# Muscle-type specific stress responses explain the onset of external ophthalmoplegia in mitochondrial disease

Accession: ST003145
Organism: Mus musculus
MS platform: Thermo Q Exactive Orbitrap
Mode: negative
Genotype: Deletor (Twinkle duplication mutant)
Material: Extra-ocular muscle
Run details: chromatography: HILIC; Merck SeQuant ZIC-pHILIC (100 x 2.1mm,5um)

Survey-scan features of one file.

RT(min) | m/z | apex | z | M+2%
12.66 | 160.962 | 2.4e6 | - | -
12.66 | 220.983 | 1.2e6 | - | -
12.68 | 347.048 | 7.5e5 | - | -
12.68 | 138.980 | 3.0e5 | - | -
12.68 | 195.987 | 3.0e5 | - | -
12.68 | 190.973 | 2.8e5 | - | -
12.68 | 369.030 | 2.2e5 | - | -
12.70 | 386.969 | 3.7e5 | - | -
12.70 | 326.069 | 3.1e5 | - | -
12.70 | 284.976 | 2.8e5 | - | -
12.72 | 60.988 | 1.9e6 | - | -
12.72 | 202.934 | 7.3e5 | - | -
12.72 | 302.986 | 5.9e5 | - | -
12.72 | 101.025 | 3.7e5 | - | -
12.72 | 364.987 | 3.7e5 | - | -
12.74 | 158.944 | 3.9e6 | - | -
12.74 | 94.981 | 1.5e6 | - | -
12.74 | 332.031 | 4.9e5 | - | -
12.76 | 144.975 | 4.5e6 | - | -
12.76 | 633.129 | 6.8e5 | - | -
12.78 | 611.147 | 9.5e5 | 1 | -
12.80 | 224.916 | 3.5e6 | - | -
12.80 | 222.915 | 3.3e5 | - | -
12.80 | 198.937 | 2.4e5 | - | -
12.82 | 305.069 | 1.4e6 | 2 | -
12.84 | 308.898 | 7.4e5 | - | -
12.85 | 264.908 | 1.4e6 | - | -
12.87 | 330.880 | 9.2e5 | - | -
12.89 | 269.248 | 3.3e5 | - | -
12.89 | 85.030 | 2.6e5 | - | -
12.89 | 260.892 | 2.4e5 | - | -
12.91 | 436.845 | 8.3e5 | - | -
12.91 | 117.020 | 3.5e5 | - | -
12.93 | 100.002 | 8.9e5 | - | -
12.93 | 164.964 | 3.9e5 | - | -
12.95 | 140.978 | 2.1e6 | - | -
12.95 | 389.877 | 5.3e5 | - | -
12.95 | 184.986 | 3.4e5 | - | -
12.97 | 60.990 | 2.0e6 | - | -
12.97 | 168.962 | 3.1e5 | - | -
